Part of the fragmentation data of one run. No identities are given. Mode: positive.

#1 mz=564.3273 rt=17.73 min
strong (>30%): 421.1544
medium (5-30%): 547.3229 150.9829 283.0432 209.0525 291.1901 335.2333

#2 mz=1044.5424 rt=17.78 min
strong (>30%): 522.3478 523.3679
medium (5-30%): 803.4284 505.4109 504.4478 519.2200 549.3332 536.4183 537.4545 705.5283 706.4873 1026.5699

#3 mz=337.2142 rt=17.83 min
strong (>30%): 281.1251 201.1025 319.2461
medium (5-30%): 309.1959 320.2524 301.2579 107.0633 149.0463
weak (<5%): 229.1102 302.2503

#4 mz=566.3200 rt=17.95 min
strong (>30%): 153.0121 121.0644
medium (5-30%): 247.2048 165.0904 151.0150 291.2307 147.0797
weak (<5%): 209.1163 152.0184

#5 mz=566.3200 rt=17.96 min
strong (>30%): 423.1262
medium (5-30%): 549.2607 152.9486 285.0342 209.0377 422.1797 291.1683 335.2155

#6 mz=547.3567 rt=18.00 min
strong (>30%): 471.3303 441.3266 396.2903 530.3583 484.3243 383.2407
medium (5-30%): 378.2122 413.2461 424.2902 399.2332 366.2589 427.2514 339.2532 352.2507 440.3876 290.1601 456.3237 371.2567

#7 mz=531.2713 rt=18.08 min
strong (>30%): 389.2871 390.2675 513.3386 411.1690 387.2051 235.1200 307.0981
medium (5-30%): 397.1669 514.3354 373.1493 119.0386 243.0703 133.0096 512.3480 388.2127 279.0717 261.0749 209.0683

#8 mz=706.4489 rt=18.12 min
strong (>30%): 184.0368 688.4796 689.4048
medium (5-30%): 633.3094 615.4036 671.4203 670.4008 521.4879 630.2797 643.3657 619.4359 565.5004 650.3411 291.1024 185.0952 660.4678 349.2458 661.6011

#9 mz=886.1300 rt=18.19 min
strong (>30%): 512.0823 510.0870
medium (5-30%): 868.9886 511.0972 339.9668 341.9787 530.0788 528.0648

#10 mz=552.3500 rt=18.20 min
strong (>30%): 509.2594 184.0220
medium (5-30%): 185.0129 186.0012 411.2719 534.3094 163.9275
weak (<5%): 429.3028

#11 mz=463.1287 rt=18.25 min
strong (>30%): 389.1628 445.2596 407.1821 417.2724 431.2742 435.2871 196.9762 427.3243
medium (5-30%): 381.2125 420.2893 446.1252 444.4819 393.1847 375.3123 419.3015 416.3035 361.2317 406.2319

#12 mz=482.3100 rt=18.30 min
strong (>30%): 341.2507
medium (5-30%): 465.3393 339.2281 464.2718 340.2710
weak (<5%): 426.2294

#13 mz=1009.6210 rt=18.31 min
strong (>30%): 530.2520 389.2447
medium (5-30%): 480.3314 339.3320 991.6207
weak (<5%): 530.9395

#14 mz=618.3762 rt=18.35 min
strong (>30%): 601.3785 531.2606 600.2709
medium (5-30%): 573.4285 574.4219 583.3510 461.2516 335.2228 235.1605 492.2782 477.2200 291.2070 382.1831 289.2055 305.2332 433.1600 364.2707 588.3336

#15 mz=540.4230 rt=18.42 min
strong (>30%): 522.3986 540.4174 523.3982
medium (5-30%): 358.2086 281.1385 225.0479 270.2188 496.4273

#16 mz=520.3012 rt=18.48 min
strong (>30%): 377.1004
medium (5-30%): 503.2617 150.9374 283.0331
weak (<5%): 165.0263

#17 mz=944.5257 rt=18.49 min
strong (>30%): 833.4735 927.6507 549.3542 703.2938 793.2005 926.2467 926.8979
medium (5-30%): 673.5359 759.3686 909.4454 908.4553 569.1799 341.3098 884.6580 898.6387 610.5826 725.1740 782.5708

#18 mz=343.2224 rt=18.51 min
strong (>30%): 315.2065 325.2096 287.1386
medium (5-30%): 326.7837 307.1960 240.2017 324.2316 297.2900 301.2586 283.1244 286.2347 311.2626 233.1350 313.0512 273.1423 299.2022 259.1653 269.2213

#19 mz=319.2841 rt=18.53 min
strong (>30%): 151.0362
medium (5-30%): 301.1887 257.1852 133.0224 89.0574 249.0964

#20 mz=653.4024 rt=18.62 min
strong (>30%): 635.3108 597.3303 636.3441 391.1889
medium (5-30%): 335.0927 184.0172 530.3724 377.3206 493.3423 259.1822 618.4013 598.2960 341.3006 623.4116 617.4471 637.2800 468.4586 369.3227

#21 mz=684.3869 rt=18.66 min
strong (>30%): 184.0724
medium (5-30%): 359.0270 149.0434 654.9303
weak (<5%): 554.8165 298.6757 356.2899

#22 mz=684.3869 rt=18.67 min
strong (>30%): 667.3722
medium (5-30%): 573.3182 429.0534 666.5233 183.9781 419.2066

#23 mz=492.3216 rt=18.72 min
strong (>30%): 475.2617
medium (5-30%): 436.2734 474.2548 419.1931 475.9987 456.3411 403.2206 457.3007
weak (<5%): 435.2701

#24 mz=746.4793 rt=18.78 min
strong (>30%): 617.3007 605.5430 655.3745 599.3057 711.4517 183.9933 729.4763 673.3124
medium (5-30%): 728.2914 703.5813 617.9253 561.3724 730.9724
weak (<5%): 491.3123 291.2261

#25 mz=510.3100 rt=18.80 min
strong (>30%): 184.0725 247.0954
medium (5-30%): 369.2887 191.0331 104.1066 248.0988 270.2777 323.1262 185.0764
weak (<5%): 367.2818 474.2539 368.2867 231.1004 324.1296

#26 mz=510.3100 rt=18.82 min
strong (>30%): 369.2815
medium (5-30%): 367.2764 368.2715 492.3803 493.3363 184.0053

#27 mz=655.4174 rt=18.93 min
strong (>30%): 637.3859
medium (5-30%): 599.3124 581.3947 638.1473 259.1111 184.0100

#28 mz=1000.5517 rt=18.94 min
strong (>30%): 549.3040 759.3994 741.4573 833.4189 965.4493
medium (5-30%): 793.3618 475.2488 569.2661 265.1267 457.2756
weak (<5%): 327.2065 982.3904 740.7643

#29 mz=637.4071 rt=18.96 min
strong (>30%): 259.1338
medium (5-30%): 581.3497 203.0563

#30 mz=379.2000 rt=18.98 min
strong (>30%): 323.1244 343.1935 347.1536 361.2253
medium (5-30%): 351.1760 346.1604 344.2040 333.2527 362.1395 195.0802 219.1986
weak (<5%): 360.2892

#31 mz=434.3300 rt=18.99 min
strong (>30%): 434.3303 333.2385 334.2413
medium (5-30%): 364.2514 363.2489
weak (<5%): 404.3193 416.3198 403.3167 415.3162 263.1605

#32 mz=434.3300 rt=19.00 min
strong (>30%): 333.2181 363.2229 334.2285
medium (5-30%): 364.2309 416.3060 415.3077 404.3047 403.3012

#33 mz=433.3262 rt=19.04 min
strong (>30%): 333.1951 363.2182 415.2919
medium (5-30%): 403.2913
weak (<5%): 333.8307

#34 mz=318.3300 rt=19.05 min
strong (>30%): 318.3262 106.0859
medium (5-30%): 107.0892
weak (<5%): 108.0899 299.3132

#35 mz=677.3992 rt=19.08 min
strong (>30%): 660.4175 617.4332
medium (5-30%): 183.9880 659.4899 621.4016
weak (<5%): 647.4696 661.1006

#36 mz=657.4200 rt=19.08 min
strong (>30%): 638.9751 639.9754 597.9133 598.9133 581.8813
medium (5-30%): 349.2685 298.3091 303.2291 582.8826 299.3115 233.1494 324.3050 279.1884 325.3086 184.0736 616.9083 249.0878 599.8801

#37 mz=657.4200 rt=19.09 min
strong (>30%): 639.2674 640.2523 657.4186
medium (5-30%): 627.4662 601.3824 611.4190 599.4077 597.3268 623.3930 540.5193 622.4103 341.2908 641.3207 299.3511 583.4307 621.5118 298.2693 598.2686

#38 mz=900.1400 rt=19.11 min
strong (>30%): 526.1053 524.1096
medium (5-30%): 883.0847 525.1053 339.9731 341.9385 544.0724 542.0699 882.2582

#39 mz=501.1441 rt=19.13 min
strong (>30%): 431.3472 349.2695
medium (5-30%): 303.2285
weak (<5%): 127.1113 233.1498

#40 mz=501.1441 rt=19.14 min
strong (>30%): 484.1923 431.3171
medium (5-30%): 483.5602 445.2040 349.2117 465.2480
weak (<5%): 398.2312 397.3332 339.9095

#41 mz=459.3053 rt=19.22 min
strong (>30%): 383.2463 396.2178 442.3046 403.2130 325.1600 366.2244 311.1472
medium (5-30%): 290.0833 339.1789 441.3055 353.1987 413.2737 264.0875 367.2038
weak (<5%): 308.2037 336.1883 292.1445

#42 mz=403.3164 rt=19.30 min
strong (>30%): 333.2069 315.1967
medium (5-30%): 251.1101 385.2457 303.1844 347.1140 343.1795
weak (<5%): 321.2265

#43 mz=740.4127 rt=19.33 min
strong (>30%): 705.3922 723.3975
medium (5-30%): 475.2141 722.6050 573.3185 704.5091 599.4767 173.0859
weak (<5%): 457.3130 681.4855

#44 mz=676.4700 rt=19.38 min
strong (>30%): 603.3407 659.3967 547.3043 184.0085 546.2785 602.3798
medium (5-30%): 641.4373 585.3629 658.4308 564.2624 545.2380 604.0488
weak (<5%): 529.3157

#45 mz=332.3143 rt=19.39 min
strong (>30%): 332.3169 122.0623 284.2953 314.3246
weak (<5%): 244.1754 313.2194 315.2769 86.1082

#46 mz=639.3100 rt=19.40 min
strong (>30%): 583.2204 582.3128
medium (5-30%): 581.3906 527.2722
weak (<5%): 583.9871

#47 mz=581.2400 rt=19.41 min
strong (>30%): 525.1780 581.2403 393.0851 337.0229
medium (5-30%): 469.1154 232.9607 295.1082 113.1266 271.0305 392.2951 427.3259 280.1759 364.2055

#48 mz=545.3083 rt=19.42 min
strong (>30%): 528.3447 527.2821 489.1859
medium (5-30%): 485.3304 471.2213 517.2634 309.1072 235.0250
weak (<5%): 253.0591 323.1346 209.0843 291.1342 433.1327

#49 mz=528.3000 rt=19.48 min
strong (>30%): 471.2349 365.1900 472.2036
medium (5-30%): 366.1943 305.1667 249.0929 528.3018 163.0915 205.0914 231.0894 159.0630
weak (<5%): 287.1402 201.0686 219.0804

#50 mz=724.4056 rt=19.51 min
strong (>30%): 364.2316 707.4547 706.4069 361.2093
medium (5-30%): 724.4071 690.5270 675.5698 668.4187 637.4297 664.4509 689.4832 694.5120 539.3963 626.5524 692.5095 600.5556 647.4616
weak (<5%): 583.4722

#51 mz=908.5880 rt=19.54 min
strong (>30%): 890.6125 272.2704 891.7167 862.7357 821.5190
medium (5-30%): 790.5283 552.1744 879.6161 270.2531 650.5062 878.6956 874.6954 500.6708 551.5572 646.5550 283.0625 709.7052 852.5669

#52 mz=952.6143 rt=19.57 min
strong (>30%): 934.5647 935.7237 867.5213
medium (5-30%): 916.7979 315.1767 896.5276 917.5635 936.9460 731.7730 890.7072 811.7227 603.3706 892.6326 756.4526 899.4964 584.4253 891.9609 697.2712

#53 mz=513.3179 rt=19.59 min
strong (>30%): 209.0409 495.3140 341.1314 265.1220 457.2116 496.3027
medium (5-30%): 191.0710 415.1679 469.2303 421.1953 477.2402 221.0295 467.2882 134.9862 173.0598 241.1213 494.3426 399.1670

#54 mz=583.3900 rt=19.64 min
strong (>30%): 219.1733
medium (5-30%): 527.1842 339.0271 338.0258 163.1110 337.0224 395.0898 471.1214 394.0876 470.1189
weak (<5%): 147.1162 527.2979 526.1814

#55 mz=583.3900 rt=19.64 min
strong (>30%): 219.1378 527.1916
medium (5-30%): 526.1927

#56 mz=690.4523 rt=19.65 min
strong (>30%): 184.0727 133.0854
medium (5-30%): 507.3640 631.3554
weak (<5%): 177.1095 330.2745 317.7429

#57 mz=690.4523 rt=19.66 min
strong (>30%): 561.2667 617.3027 681.6025 673.3137
medium (5-30%): 672.3361 631.3463 599.3845 655.4152 505.2173 569.3735 543.3246 183.9895 654.3041

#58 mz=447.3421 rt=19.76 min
strong (>30%): 359.2210 429.3171 347.2139
medium (5-30%): 430.3000 401.2048 360.2105 431.1129 417.3345 391.2607
weak (<5%): 411.2830 348.2234

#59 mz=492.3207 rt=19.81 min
strong (>30%): 475.2910
medium (5-30%): 436.2040 474.3151 456.3286 422.2456 421.2592 455.3345 419.1708
weak (<5%): 324.1791 435.2146 335.0448

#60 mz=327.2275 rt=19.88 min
strong (>30%): 309.1924 271.1180 250.9994
medium (5-30%): 281.1853 299.1823 285.2335 291.2471 245.2089 215.1074 310.1387 283.2316 257.1945 135.0164 267.2372 243.1779 239.0986 175.1452 211.2068

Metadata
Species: Homo sapiens
Mass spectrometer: LTQ Orbitrap Velos
Study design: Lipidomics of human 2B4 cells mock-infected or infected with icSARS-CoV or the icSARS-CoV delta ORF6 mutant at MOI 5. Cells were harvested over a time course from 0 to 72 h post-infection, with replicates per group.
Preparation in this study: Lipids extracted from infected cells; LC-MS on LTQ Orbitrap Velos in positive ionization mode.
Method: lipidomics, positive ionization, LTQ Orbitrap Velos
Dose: MOI 5
Treatment: icSARS-CoV delta ORF6 mutant infection
Strain: 2B4
Material: cells
Time: 60 h post-infection
Project: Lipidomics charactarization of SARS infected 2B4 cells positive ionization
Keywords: proteomics
Accession: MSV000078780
